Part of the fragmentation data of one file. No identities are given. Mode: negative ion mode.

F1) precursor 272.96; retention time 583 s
- MAIN PEAKS [>25%]: 158.91,228.91
- OTHER PEAKS [<25%]: 114.90,199.00,217.07

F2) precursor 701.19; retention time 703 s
- MAIN PEAKS [>25%]: 665.23
- OTHER PEAKS [<25%]: 341.00,383.24,442.88,485.23,503.04,539.16

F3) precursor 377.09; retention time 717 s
- MAIN PEAKS [>25%]: 341.12
- OTHER PEAKS [<25%]: 214.96

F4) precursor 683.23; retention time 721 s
- MAIN PEAKS [>25%]: 341.09

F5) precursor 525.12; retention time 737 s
- MAIN PEAKS [>25%]: 262.06
- OTHER PEAKS [<25%]: 158.03,202.07,218.03

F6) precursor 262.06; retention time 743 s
- MAIN PEAKS [>25%]: 141.94,158.04,202.05
- OTHER PEAKS [<25%]: 96.04,116.78,128.00,128.95,137.95,140.01,155.85,172.03,181.95,183.04,187.90,200.00,200.96,217.93,219.06,244.05

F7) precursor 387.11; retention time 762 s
- MAIN PEAKS [>25%]: 341.11
- OTHER PEAKS [<25%]: 209.18

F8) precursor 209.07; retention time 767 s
- MAIN PEAKS [>25%]: 128.92,158.94
- OTHER PEAKS [<25%]: 70.86,85.01,86.96,88.84,97.01,98.88,110.90,114.81,140.98,162.98,176.93,190.99

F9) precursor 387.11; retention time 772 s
- MAIN PEAKS [>25%]: 341.14

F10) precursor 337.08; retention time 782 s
- MAIN PEAKS [>25%]: 277.09
- OTHER PEAKS [<25%]: 112.92,156.96,169.04,174.00

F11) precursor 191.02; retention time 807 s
- MAIN PEAKS [>25%]: 110.88
- OTHER PEAKS [<25%]: 86.92,128.98,130.87,172.98

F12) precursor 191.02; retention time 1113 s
- MAIN PEAKS [>25%]: 110.90
- OTHER PEAKS [<25%]: 86.95,129.02,130.94,146.90,172.98

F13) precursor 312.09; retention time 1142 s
- MAIN PEAKS [>25%]: 133.96,266.02

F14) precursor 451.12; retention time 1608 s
- MAIN PEAKS [>25%]: 289.09
- OTHER PEAKS [<25%]: 136.95,161.02,245.18,298.95

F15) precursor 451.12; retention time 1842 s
- MAIN PEAKS [>25%]: 289.06
- OTHER PEAKS [<25%]: 137.03,161.03,245.13,299.06,405.15

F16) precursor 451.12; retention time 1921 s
- MAIN PEAKS [>25%]: 289.07,405.14
- OTHER PEAKS [<25%]: 136.94,161.04,245.09,271.11,298.94

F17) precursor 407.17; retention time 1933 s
- MAIN PEAKS [>25%]: 203.06,281.06,285.11
- OTHER PEAKS [<25%]: 159.15,227.15,237.17,243.08,245.17,249.14,252.98,254.11,255.10,256.08,257.00,267.06,269.03,282.10,283.04,284.18,286.06,287.13,297.12,298.07,339.08,361.15,363.20,389.10,390.06

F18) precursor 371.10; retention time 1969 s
- MAIN PEAKS [>25%]: 162.99,325.09
- OTHER PEAKS [<25%]: 119.05

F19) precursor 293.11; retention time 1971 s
- MAIN PEAKS [>25%]: 127.96,275.10
- OTHER PEAKS [<25%]: 126.92,145.05,147.07,164.07,257.08

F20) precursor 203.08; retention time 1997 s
- MAIN PEAKS [>25%]: 116.00,159.04
- OTHER PEAKS [<25%]: 74.02,142.11,173.04,185.14,186.07

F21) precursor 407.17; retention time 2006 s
- MAIN PEAKS [>25%]: 203.03
- OTHER PEAKS [<25%]: 267.12,361.14,389.29

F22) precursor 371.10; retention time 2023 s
- MAIN PEAKS [>25%]: 162.98,325.08
- OTHER PEAKS [<25%]: 118.96

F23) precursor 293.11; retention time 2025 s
- MAIN PEAKS [>25%]: 128.00,257.10,275.08
- OTHER PEAKS [<25%]: 126.97,145.05,146.93,164.11

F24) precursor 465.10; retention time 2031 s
- MAIN PEAKS [>25%]: 303.03
- OTHER PEAKS [<25%]: 176.99,285.06,341.13,447.24

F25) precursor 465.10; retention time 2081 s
- MAIN PEAKS [>25%]: 285.04,303.07
- OTHER PEAKS [<25%]: 177.01,341.15

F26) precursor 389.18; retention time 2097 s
- MAIN PEAKS [>25%]: 209.12
- OTHER PEAKS [<25%]: 112.95,119.06,143.06,147.09,160.98,178.91,191.20,227.17,371.17

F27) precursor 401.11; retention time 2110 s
- MAIN PEAKS [>25%]: 192.99,355.10

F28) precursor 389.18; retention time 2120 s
- MAIN PEAKS [>25%]: 209.17
- OTHER PEAKS [<25%]: 112.97,118.93,142.93,147.12,163.15,164.06,165.05,191.04,227.20,371.26

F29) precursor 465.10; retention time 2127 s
- MAIN PEAKS [>25%]: 303.03
- OTHER PEAKS [<25%]: 177.06,285.07,341.04,436.99,447.20

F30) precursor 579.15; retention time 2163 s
- MAIN PEAKS [>25%]: 289.08
- OTHER PEAKS [<25%]: 203.15,205.10,245.16,290.12,407.06,408.22,409.21,425.17,426.10,427.10,451.15,452.12,453.25,469.27,533.26,561.19

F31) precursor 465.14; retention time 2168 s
- MAIN PEAKS [>25%]: 303.06
- OTHER PEAKS [<25%]: 177.04,285.10,341.12,447.19

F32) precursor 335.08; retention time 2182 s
- MAIN PEAKS [>25%]: 289.10

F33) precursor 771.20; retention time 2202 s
- MAIN PEAKS [>25%]: 462.09,625.18
- OTHER PEAKS [<25%]: 287.10,315.00,316.00,317.06,463.17,607.21,626.22,753.33

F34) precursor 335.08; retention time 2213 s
- MAIN PEAKS [>25%]: 289.07

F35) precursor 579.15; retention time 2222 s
- MAIN PEAKS [>25%]: 289.05
- OTHER PEAKS [<25%]: 203.12,204.97,245.10,427.21,469.21

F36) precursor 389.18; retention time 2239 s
- MAIN PEAKS [>25%]: 209.17,371.14
- OTHER PEAKS [<25%]: 113.04,118.97,130.84,143.01,147.06,149.08,161.10,162.98,164.07,165.18,179.00,207.19,208.19,227.19,289.11,343.28,345.16,353.26,372.01

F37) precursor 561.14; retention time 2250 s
- MAIN PEAKS [>25%]: 289.08,435.21,543.19
- OTHER PEAKS [<25%]: 203.09,204.96,227.14,245.11,271.12,273.15,283.15,329.16,339.24,341.14,381.14,407.22,409.32,417.22,425.19,515.39,517.23

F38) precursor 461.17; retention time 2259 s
- MAIN PEAKS [>25%]: 415.21

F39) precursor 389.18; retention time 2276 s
- MAIN PEAKS [>25%]: 209.15,371.17
- OTHER PEAKS [<25%]: 112.92,118.94,131.00,142.96,147.18,161.17,210.53,227.16,353.10,372.29

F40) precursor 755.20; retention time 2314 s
- MAIN PEAKS [>25%]: 609.21
- OTHER PEAKS [<25%]: 301.13,446.23,447.18

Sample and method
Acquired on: LTQ-FT
